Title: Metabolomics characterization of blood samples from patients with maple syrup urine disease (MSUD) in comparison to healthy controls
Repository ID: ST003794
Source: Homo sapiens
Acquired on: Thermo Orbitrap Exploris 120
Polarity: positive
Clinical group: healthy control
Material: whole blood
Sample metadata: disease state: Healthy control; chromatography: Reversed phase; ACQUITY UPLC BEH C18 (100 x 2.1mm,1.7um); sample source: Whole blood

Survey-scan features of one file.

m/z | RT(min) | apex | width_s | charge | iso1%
302.115 | 1.81 | 3.2e5 | 4 | - | -
721.432 | 1.81 | 3.2e5 | 5 | - | -
257.057 | 1.81 | 3.2e5 | 4 | - | -
362.217 | 1.81 | 2.0e5 | 9 | - | -
274.084 | 1.81 | 2.0e5 | 3 | - | -
321.167 | 1.81 | 1.4e5 | 4 | - | -
86.097 | 1.81 | 1.3e5 | 2 | - | -
132.102 | 1.81 | 6.7e5 | 19 | - | -
386.254 | 1.81 | 3.0e5 | 9 | - | -
779.519 | 1.81 | 2.3e5 | 2 | - | -
841.170 | 1.81 | 2.1e5 | 3 | - | -
391.209 | 1.81 | 2.1e5 | 9 | - | -
421.219 | 1.81 | 1.9e5 | 9 | - | -
253.180 | 1.81 | 1.9e5 | 14 | - | -
414.249 | 1.81 | 1.7e5 | 9 | - | -
197.154 | 1.81 | 1.7e5 | 12 | - | -
279.039 | 1.81 | 1.6e5 | 3 | - | -
446.275 | 1.81 | 1.2e5 | 6 | - | -
398.326 | 1.82 | 1.3e6 | 3 | 1 | 23
343.295 | 1.82 | 5.5e5 | 4 | - | -
757.253 | 1.82 | 5.2e5 | 4 | - | -
90.507 | 1.82 | 4.5e5 | 17 | - | -
344.243 | 1.82 | 3.1e5 | 8 | - | -
757.303 | 1.82 | 2.9e5 | 4 | - | -
360.238 | 1.82 | 2.7e5 | 8 | - | -
302.305 | 1.82 | 2.4e5 | 4 | - | -
274.201 | 1.82 | 2.2e5 | 4 | - | -
351.216 | 1.82 | 2.0e5 | 12 | - | -
251.164 | 1.82 | 1.9e5 | 15 | - | -
933.060 | 1.82 | 1.9e5 | 3 | - | -
243.159 | 1.82 | 1.6e5 | 4 | - | -
345.144 | 1.82 | 1.5e5 | 5 | - | -
384.238 | 1.82 | 1.4e5 | 9 | - | -
841.502 | 1.82 | 1.2e5 | 2 | - | -
536.335 | 1.82 | 1.3e6 | 4 | - | -
448.342 | 1.82 | 9.1e5 | 3 | 1 | 31
246.152 | 1.82 | 6.0e5 | 4 | - | -
322.186 | 1.82 | 3.0e5 | 4 | - | -
112.520 | 1.82 | 2.8e5 | 4 | - | -
476.277 | 1.82 | 2.1e5 | 4 | - | -
